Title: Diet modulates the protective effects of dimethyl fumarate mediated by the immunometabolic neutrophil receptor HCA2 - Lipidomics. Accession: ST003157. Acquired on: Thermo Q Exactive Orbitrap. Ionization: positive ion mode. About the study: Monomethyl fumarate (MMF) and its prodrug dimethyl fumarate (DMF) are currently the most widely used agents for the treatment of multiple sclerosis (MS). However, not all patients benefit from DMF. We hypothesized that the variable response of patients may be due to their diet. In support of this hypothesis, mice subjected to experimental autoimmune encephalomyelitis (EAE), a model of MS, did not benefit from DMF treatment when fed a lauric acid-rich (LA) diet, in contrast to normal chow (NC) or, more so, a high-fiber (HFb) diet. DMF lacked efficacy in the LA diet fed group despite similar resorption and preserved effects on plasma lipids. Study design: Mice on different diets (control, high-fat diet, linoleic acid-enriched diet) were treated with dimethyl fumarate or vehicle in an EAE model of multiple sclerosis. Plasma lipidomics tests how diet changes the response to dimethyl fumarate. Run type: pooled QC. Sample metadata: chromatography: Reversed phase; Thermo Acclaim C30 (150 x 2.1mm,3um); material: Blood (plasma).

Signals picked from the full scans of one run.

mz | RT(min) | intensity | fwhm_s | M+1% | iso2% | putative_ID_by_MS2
1740.524 | 21.11 | 8.2e7 | 11 | 121 | 78 |
1761.585 | 21.11 | 6.7e7 | 11 | 107 | 72 |
855.742 | 21.11 | 6.1e7 | 14 | 56 | 23 |
1709.555 | 21.11 | 6.1e7 | 16 | - | - |
1766.540 | 21.11 | 4.2e7 | 11 | 117 | 76 |
1714.509 | 21.11 | 3.3e7 | 14 | - | - |
1787.600 | 21.11 | 1.9e7 | 11 | 114 | 77 |
1792.554 | 21.11 | 1.4e7 | 14 | 145 | 88 |
928.832 | 21.16 | 3.4e8 | 14 | 63 | - | TG 56:4, C59H106O6 [M+NH4]+
824.771 | 21.16 | 1.6e8 | 11 | 59 | 16 |
907.772 | 21.16 | 1.3e8 | 16 | 60 | - |
664.603 | 21.16 | 6.9e7 | 8 | 54 | 12 |
933.787 | 21.16 | 2.5e7 | 14 | 70 | - |
629.551 | 21.16 | 2.2e7 | 11 | 51 | - |
1311.173 | 21.16 | 2.1e7 | 8 | - | - |
954.848 | 21.20 | 6.8e7 | 16 | 64 | - |
1549.385 | 21.20 | 1.3e7 | 14 | 124 | - |
1363.205 | 21.25 | 1.8e9 | 14 | 104 | 54 |
673.592 | 21.25 | 8.7e7 | 11 | 49 | - |
890.817 | 21.25 | 6.9e7 | 14 | 64 | 26 | TG 53:2, C56H104O6 [M+NH4]+
2035.786 | 21.25 | 4.4e7 | 11 | 168 | - |
864.801 | 21.25 | 3.5e7 | 14 | 59 | 23 | TG 51:1, C54H102O6 [M+NH4]+
690.557 | 21.25 | 1.6e7 | 11 | 47 | - |
690.570 | 21.25 | 1.3e7 | 11 | - | - |
690.619 | 21.29 | 2.3e9 | 14 | 52 | 13 | CE 20:4, C47H76O2 [M+NH4]+
695.573 | 21.29 | 3.1e8 | 14 | 53 | 13 |
1368.156 | 21.29 | 6.9e7 | 14 | 110 | 57 |
1041.936 | 21.29 | 4.4e7 | 11 | 85 | 34 |
916.832 | 21.29 | 2.9e7 | 16 | 72 | - | C58H110NO6+
369.376 | 21.29 | 1.2e7 | 11 | 34 | - |
1389.218 | 21.34 | 8.3e7 | 8 | 105 | 57 |
904.833 | 21.39 | 9.0e8 | 11 | 63 | 21 | TG 54:2, C57H106O6 [M+NH4]+
930.848 | 21.39 | 2.8e8 | 11 | 66 | 22 |
716.634 | 21.39 | 1.7e8 | 11 | 55 | 15 |
909.788 | 21.39 | 1.0e8 | 11 | 61 | 23 |
605.550 | 21.39 | 7.9e7 | 11 | 41 | 10 | C39H73O4+
704.634 | 21.39 | 6.4e7 | 8 | 55 | 15 |
721.589 | 21.39 | 5.1e7 | 11 | 52 | - |
383.367 | 21.39 | 4.5e7 | 11 | 28 | 6 | C28H47+
935.803 | 21.39 | 3.6e7 | 11 | 57 | - |
631.566 | 21.39 | 2.8e7 | 11 | 48 | 14 |
878.818 | 21.43 | 5.7e8 | 11 | 61 | 19 |
1313.189 | 21.43 | 1.1e8 | 14 | 103 | - |
852.802 | 21.43 | 1.1e8 | 11 | 57 | 16 |
883.773 | 21.43 | 6.5e7 | 11 | 59 | - | C55H104O6 [M+Na]+
956.864 | 21.43 | 4.6e7 | 14 | 65 | - | TG 58:4, C61H110O6 [M+NH4]+
579.535 | 21.43 | 2.9e7 | 11 | 47 | - |
1327.203 | 21.43 | 2.6e7 | 11 | 98 | - |
709.590 | 21.43 | 2.1e7 | 8 | - | - |
675.603 | 21.43 | 2.0e7 | 19 | 52 | - |
982.879 | 21.43 | 1.5e7 | 11 | 68 | - | TG 60:5, C63H112O6 [M+NH4]+
857.757 | 21.43 | 1.4e7 | 14 | - | - |
1289.190 | 21.48 | 6.0e8 | 11 | 96 | 48 |
1339.202 | 21.48 | 2.8e7 | 11 | 114 | - |
1943.725 | 21.48 | 1.4e7 | 14 | 77 | - |
369.351 | 21.53 | 1.8e9 | 14 | 29 | 4 | C27H45+
666.619 | 21.53 | 1.7e9 | 14 | 49 | 12 | CE 18:2, C45H76O2 [M+NH4]+
1315.205 | 21.53 | 1.6e9 | 11 | 100 | 49 | C90H156NO4+
1963.787 | 21.53 | 1.3e8 | 11 | 145 | 108 |
1017.937 | 21.53 | 1.1e8 | 8 | - | - |
1937.772 | 21.53 | 7.9e7 | 11 | 151 | - |
1911.756 | 21.53 | 5.7e7 | 11 | 147 | 109 |
1237.156 | 21.53 | 2.9e7 | 8 | 99 | 37 |
1294.145 | 21.53 | 2.3e7 | 14 | 101 | 51 |
649.592 | 21.53 | 2.3e7 | 8 | 50 | - |
1298.179 | 21.53 | 2.2e7 | 14 | 118 | 66 |
1272.162 | 21.53 | 1.5e7 | 11 | - | - |
719.651 | 21.53 | 1.3e7 | 17 | - | - |
671.573 | 21.57 | 1.8e8 | 17 | 50 | - |
1320.157 | 21.57 | 6.7e7 | 17 | 95 | 50 |
1989.800 | 21.57 | 1.7e7 | 14 | 154 | 98 |
1968.738 | 21.57 | 1.5e7 | 17 | 149 | - |
1341.218 | 21.62 | 2.5e8 | 14 | 102 | 53 |
692.634 | 21.62 | 2.2e8 | 14 | 52 | 13 | CE 20:3, C47H78O2 [M+NH4]+
697.589 | 21.62 | 7.3e7 | 14 | 53 | - |
1368.238 | 21.62 | 3.9e7 | 14 | 53 | 30 |
1346.172 | 21.62 | 3.0e7 | 14 | 97 | 54 |
1329.219 | 21.66 | 6.1e7 | 11 | 101 | - |
1303.205 | 21.66 | 4.3e7 | 11 | 102 | 55 |
680.634 | 21.66 | 3.3e7 | 20 | 48 | - |
383.367 | 21.66 | 3.2e7 | 11 | - | - |
1355.234 | 21.66 | 2.2e7 | 11 | 91 | 53 |
862.822 | 21.66 | 1.8e7 | 11 | 65 | - | C55H108NO5+
565.555 | 21.66 | 1.5e7 | 11 | - | - |
888.838 | 21.66 | 1.4e7 | 11 | 58 | - | C57H110NO5+
810.791 | 21.66 | 1.2e7 | 11 | - | - |
906.849 | 21.71 | 9.3e7 | 11 | 61 | 21 | TG 54:1, C57H108O6 [M+NH4]+
932.865 | 21.71 | 8.5e7 | 14 | 66 | 21 |
958.880 | 21.71 | 7.8e7 | 14 | 67 | - | TG 58:3, C61H112O6 [M+NH4]+
911.804 | 21.71 | 1.3e7 | 11 | - | - |
1277.190 | 21.71 | 1.3e7 | 14 | - | - |
937.819 | 21.71 | 1.2e7 | 14 | 57 | - |
880.833 | 21.75 | 3.7e7 | 11 | 61 | 20 | TG 52:0, C55H106O6 [M+NH4]+
397.383 | 21.75 | 1.9e7 | 11 | 33 | - |
874.786 | 21.75 | 1.5e7 | 14 | 57 | - |
699.600 | 21.75 | 1.3e7 | 20 | 42 | - |
984.896 | 21.80 | 2.4e7 | 17 | 63 | - | TG 60:4, C63H114O6 [M+NH4]+
1326.278 | 21.85 | 6.1e8 | 9 | 97 | 47 |
1970.838 | 21.85 | 2.4e8 | 9 | - | - |
1976.886 | 21.85 | 1.4e8 | 9 | 145 | 109 |
675.677 | 21.85 | 1.1e8 | 11 | 51 | 13 |
1302.209 | 21.85 | 4.5e7 | 9 | - | - |
1325.272 | 21.85 | 4.2e7 | 9 | - | - |
1331.230 | 21.85 | 4.2e7 | 25 | 104 | 44 |
1973.848 | 21.85 | 3.2e7 | 9 | - | - |
1026.995 | 21.85 | 3.0e7 | 11 | 74 | 30 |
1309.249 | 21.85 | 2.3e7 | 17 | 114 | 65 |
1981.822 | 21.85 | 2.3e7 | 12 | 135 | - |
1346.250 | 21.85 | 1.2e7 | 17 | 41 | 29 |
1319.237 | 21.90 | 1.0e9 | 11 | 99 | 50 |
369.351 | 21.90 | 9.9e8 | 14 | 30 | 4 | C27H45+
668.634 | 21.90 | 3.7e8 | 11 | 52 | 13 |
1019.952 | 21.90 | 1.0e8 | 11 | 79 | 31 |
1324.189 | 21.90 | 6.8e7 | 11 | 98 | 54 |
673.590 | 21.90 | 5.8e7 | 14 | 49 | 13 |
1950.872 | 21.90 | 4.6e7 | 8 | 150 | - |
1974.779 | 21.90 | 2.4e7 | 14 | - | - |
916.869 | 21.90 | 1.3e7 | 14 | 75 | - |
864.837 | 21.90 | 1.2e7 | 11 | - | - |
1293.221 | 21.95 | 4.5e8 | 11 | 99 | 49 |
1943.818 | 21.95 | 1.0e8 | 11 | 145 | 107 |
1300.263 | 21.95 | 9.7e7 | 11 | 95 | 44 |
1917.803 | 21.95 | 9.5e7 | 11 | 145 | 102 |
642.618 | 21.95 | 4.4e7 | 14 | 46 | 10 |
1276.193 | 21.95 | 3.7e7 | 11 | 91 | 49 |
1925.861 | 21.95 | 2.5e7 | 14 | - | - |
1948.765 | 21.95 | 2.3e7 | 17 | 145 | - |
890.853 | 21.95 | 1.8e7 | 14 | 58 | - |
1267.206 | 21.99 | 1.5e8 | 11 | 95 | 46 |
1891.788 | 21.99 | 4.9e7 | 11 | 143 | 104 |
1298.175 | 21.99 | 4.9e7 | 17 | 95 | 46 |
960.896 | 21.99 | 3.0e7 | 14 | 66 | - |
986.911 | 21.99 | 2.8e7 | 14 | 63 | - |
1250.178 | 21.99 | 2.8e7 | 11 | 91 | 46 |
1922.750 | 21.99 | 2.8e7 | 11 | 153 | 94 |
1307.233 | 21.99 | 2.6e7 | 14 | 91 | - |
1272.160 | 21.99 | 2.6e7 | 14 | 97 | 45 |
934.880 | 21.99 | 2.4e7 | 11 | 73 | 22 |
1896.738 | 21.99 | 1.7e7 | 11 | 143 | 97 |
908.864 | 22.04 | 1.4e7 | 14 | 64 | 20 |
1281.221 | 22.04 | 1.3e7 | 11 | 100 | 66 |
619.603 | 22.13 | 1.5e7 | 12 | 44 | - |
593.588 | 22.18 | 1.6e7 | 11 | 44 | - |
892.872 | 22.18 | 1.5e7 | 11 | 62 | 20 |
918.887 | 22.18 | 1.3e7 | 14 | 64 | - |
962.914 | 22.27 | 1.2e7 | 11 | 68 | 25 |
1323.270 | 22.33 | 3.2e7 | 11 | 94 | 47 |
1328.224 | 22.33 | 2.6e7 | 11 | 92 | 47 |
